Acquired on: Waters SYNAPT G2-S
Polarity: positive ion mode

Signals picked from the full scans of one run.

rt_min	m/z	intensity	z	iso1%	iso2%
14.62	769.6021	3.2e3	-	-	-
14.62	830.5650	2.9e3	-	-	-
14.62	834.1468	2.8e3	-	-	-
14.62	832.7486	2.7e3	-	-	-
14.62	820.3043	2.4e3	-	-	-
14.62	842.9422	2.4e3	-	-	-
14.70	840.4220	3.4e3	-	-	-
14.70	820.4242	3.1e3	-	-	-
14.70	815.4084	3.0e3	-	-	-
14.70	814.2785	2.8e3	-	-	-
14.70	745.3844	2.4e3	-	-	-
14.76	660.7686	1.3e4	-	-	-
14.76	770.5634	1.3e4	3	120	-
14.76	660.6273	1.2e4	-	-	-
14.76	660.9116	1.0e4	-	-	-
14.76	770.3951	6.9e3	3	225	-
14.76	819.0434	4.6e3	-	-	-
14.76	705.0536	4.5e3	-	-	-
14.76	779.4190	3.3e3	-	-	-
14.76	771.4063	3.2e3	-	-	-
14.76	830.7245	3.2e3	3	163	-
14.76	833.1851	3.0e3	-	-	-
14.76	829.1094	2.7e3	-	-	-
14.76	841.4076	2.3e3	-	-	-
14.76	833.4910	2.2e3	-	-	-
14.85	769.0516	6.6e3	-	-	-
14.85	769.3345	6.6e3	-	-	-
14.85	768.9645	4.9e3	-	-	-
14.85	761.7318	4.8e3	-	-	-
14.85	774.4002	3.5e3	-	-	-
14.85	761.8999	3.5e3	2	98	-
14.85	828.2960	3.4e3	-	-	-
14.85	830.8774	3.1e3	-	-	-
14.85	822.4124	2.8e3	-	-	-
14.85	824.4436	2.6e3	-	-	-
14.91	769.1468	8.9e3	-	-	-
14.91	845.8598	7.7e3	-	-	-
14.91	846.1647	6.4e3	-	-	-
14.91	705.1355	5.5e3	-	-	-
14.91	830.6792	4.3e3	2	76	-
14.91	830.7532	3.7e3	-	-	-
14.91	842.4463	3.5e3	-	-	-
14.91	820.9244	3.4e3	-	-	-
14.91	830.1476	3.1e3	-	-	-
14.91	782.0483	2.9e3	-	-	-
14.91	829.4185	2.8e3	-	-	-
14.91	818.9392	2.5e3	-	-	-
14.91	816.4071	2.5e3	-	-	-
14.91	821.6846	2.5e3	-	-	-
14.91	834.5510	2.1e3	-	-	-
14.99	845.9630	8.6e3	-	-	-
14.99	769.4186	7.0e3	-	-	-
14.99	830.9244	4.7e3	-	-	-
14.99	842.0482	3.9e3	-	-	-
14.99	829.3043	3.5e3	-	-	-
14.99	704.9686	3.5e3	3	190	-
14.99	830.2939	3.3e3	2	133	-
14.99	794.4180	3.3e3	2	90	-
14.99	830.4432	3.2e3	2	108	-
14.99	814.2224	3.1e3	-	-	-
14.99	821.4115	3.0e3	-	-	-
14.99	832.4993	2.0e3	-	-	-
15.05	769.2374	9.2e3	-	-	-
15.05	846.0584	8.6e3	-	-	-
15.05	845.7584	5.7e3	2	108	-
15.05	830.8600	5.3e3	-	-	-
15.05	705.2153	5.2e3	-	-	-
15.05	769.5141	4.7e3	-	-	-
15.05	762.0664	4.3e3	3	80	-
15.05	832.3620	3.9e3	-	-	-
15.05	829.1285	3.7e3	-	-	-
15.05	845.8476	3.6e3	-	-	-
15.05	798.4057	3.5e3	-	-	-
15.05	824.7436	3.3e3	-	-	-
15.05	814.6006	3.1e3	-	-	-
15.05	845.6510	2.8e3	2	151	-
15.05	845.6672	2.7e3	-	-	-
15.05	773.3981	2.6e3	-	-	-
15.05	746.7910	1.8e3	-	-	-
15.11	814.2340	1.0e4	-	-	-
15.11	829.0512	4.7e3	-	-	-
15.11	768.9690	3.8e3	-	-	-
15.11	846.4560	3.7e3	-	-	-
15.11	813.8729	3.6e3	-	-	-
15.11	814.5060	3.3e3	-	-	-
15.11	817.4109	3.1e3	-	-	-
15.11	746.1354	2.8e3	-	-	-
15.11	828.6797	2.4e3	-	-	-
15.11	831.6740	2.3e3	-	-	-
15.11	834.6823	1.9e3	-	-	-
15.19	814.1398	1.0e4	-	-	-
15.19	746.3771	8.5e3	-	-	-
15.19	746.4644	7.9e3	-	-	-
15.19	828.8698	7.8e3	-	-	-
15.19	746.2974	7.5e3	-	-	-
15.19	814.0480	6.9e3	-	-	-
15.19	689.1267	6.2e3	-	-	-
15.19	814.3221	6.0e3	-	-	-
15.19	701.4270	5.3e3	-	-	-
15.19	746.2109	5.2e3	3	120	-
15.19	759.8813	5.2e3	-	-	-
15.19	746.6282	4.5e3	-	-	-
15.19	705.2226	4.3e3	-	-	-
15.19	759.9672	4.3e3	-	-	-
15.19	515.7644	4.1e3	-	-	-
15.19	759.8024	4.0e3	3	74	-
15.19	828.6950	3.8e3	-	-	-
15.19	688.8821	3.5e3	-	-	-
15.19	829.1532	2.9e3	-	-	-
15.19	754.3133	2.6e3	-	-	-
15.19	701.3561	2.5e3	-	-	-
15.19	746.0455	2.1e3	-	-	-
15.19	206.1518	1.6e3	-	-	-
15.26	688.9637	5.5e3	-	-	-
15.26	689.1964	5.2e3	-	-	-
15.26	828.7742	5.0e3	-	-	-
15.26	813.9653	4.9e3	-	-	-
15.26	484.7520	4.8e3	2	48	-
15.26	580.3167	4.4e3	2	54	-
15.26	689.1169	4.3e3	-	-	-
15.26	746.7096	4.2e3	-	-	-
15.26	508.7572	3.6e3	2	57	-
15.26	759.7253	3.5e3	3	91	-
15.26	759.7117	2.9e3	3	156	-
15.26	754.0562	2.4e3	-	-	-
15.26	476.2744	2.1e3	-	-	-
15.26	412.2446	1.6e3	-	-	-
15.34	298.1865	9.1e3	1	14	-
15.34	363.1151	8.5e3	-	-	-
15.34	239.1136	8.4e3	-	-	-
15.34	310.1860	2.6e3	-	-	-
15.34	325.1592	1.7e3	-	-	-
15.34	323.1949	1.5e3	-	-	-
15.40	832.2368	8.8e4	1	77	65
15.40	251.1133	2.8e3	-	-	-
15.40	246.1806	2.3e3	-	-	-
15.40	118.0866	2.1e3	-	-	-
15.40	838.2281	1.9e3	-	-	-
15.40	150.1125	1.7e3	-	-	-
15.40	347.1398	1.4e3	-	-	-
15.48	811.6007	1.2e3	-	-	-
15.54	837.2484	1.4e3	-	-	-
15.60	381.2495	2.0e3	-	-	-
15.60	761.6031	2.0e3	-	-	-
15.60	773.6005	1.6e3	-	-	-
15.60	785.5962	1.5e3	1	72	-
15.68	813.6302	5.6e3	1	48	-
15.68	775.6148	3.6e3	1	40	-
15.68	787.6055	3.0e3	-	-	-
15.68	839.6383	2.9e3	1	56	-
15.68	802.6329	2.8e3	-	-	-
15.68	799.6144	1.5e3	-	-	-
15.68	268.9777	1.4e3	-	-	-
15.68	489.0533	1.4e3	-	-	-
15.74	827.6473	5.0e3	1	61	-
15.74	415.0352	3.9e3	-	-	-
15.74	503.1054	3.7e3	-	-	-
15.74	430.0878	3.3e3	-	-	-
15.74	787.6171	3.1e3	1	71	-
15.74	839.6519	2.7e3	1	59	-
15.74	342.0174	2.6e3	-	-	-
15.74	780.7000	1.9e3	1	52	-
15.74	766.6924	1.3e3	-	-	-
15.82	829.6631	1.1e4	1	54	-
15.82	841.6640	1.1e4	1	47	-
15.82	815.6469	1.1e4	1	57	-
15.82	803.6460	8.5e3	1	45	19
15.82	789.6319	6.3e3	1	54	21
15.82	820.7341	4.8e3	1	64	-
15.82	801.6351	3.9e3	1	31	-
15.82	207.0322	3.7e3	-	-	-
15.82	806.7227	2.5e3	1	48	-
15.82	535.4688	1.8e3	-	-	-
15.82	832.7330	1.5e3	-	-	-
15.82	792.7067	1.4e3	-	-	-
15.82	495.4388	1.3e3	-	-	-
15.82	194.1176	1.3e3	-	-	-
15.88	355.0690	1.8e4	1	34	24
15.88	281.0505	1.3e4	1	29	19
15.88	808.7340	5.4e3	1	60	-
15.88	834.7503	5.0e3	1	49	-
15.88	794.7199	4.4e3	1	67	-
15.88	768.7029	3.0e3	1	49	-
15.88	846.7476	2.8e3	1	64	-
15.88	782.7137	2.4e3	-	-	-
15.88	509.4543	1.9e3	-	-	-
15.88	371.0999	1.8e3	-	-	-
15.88	599.4990	1.3e3	-	-	-
15.88	521.4520	1.3e3	-	-	-
15.96	843.6780	1.6e4	1	52	-
15.96	817.6635	1.4e4	1	50	20
15.96	796.7345	8.8e3	1	57	12
15.96	848.7656	8.6e3	1	54	-
15.96	341.0170	7.3e3	-	-	-
15.96	537.4856	4.9e3	1	41	-
15.96	782.7211	4.4e3	1	44	14
15.96	549.4856	3.8e3	1	45	-
15.96	266.9986	2.6e3	-	-	-
15.96	575.5007	2.5e3	1	35	-
15.96	221.0842	2.3e3	-	-	-
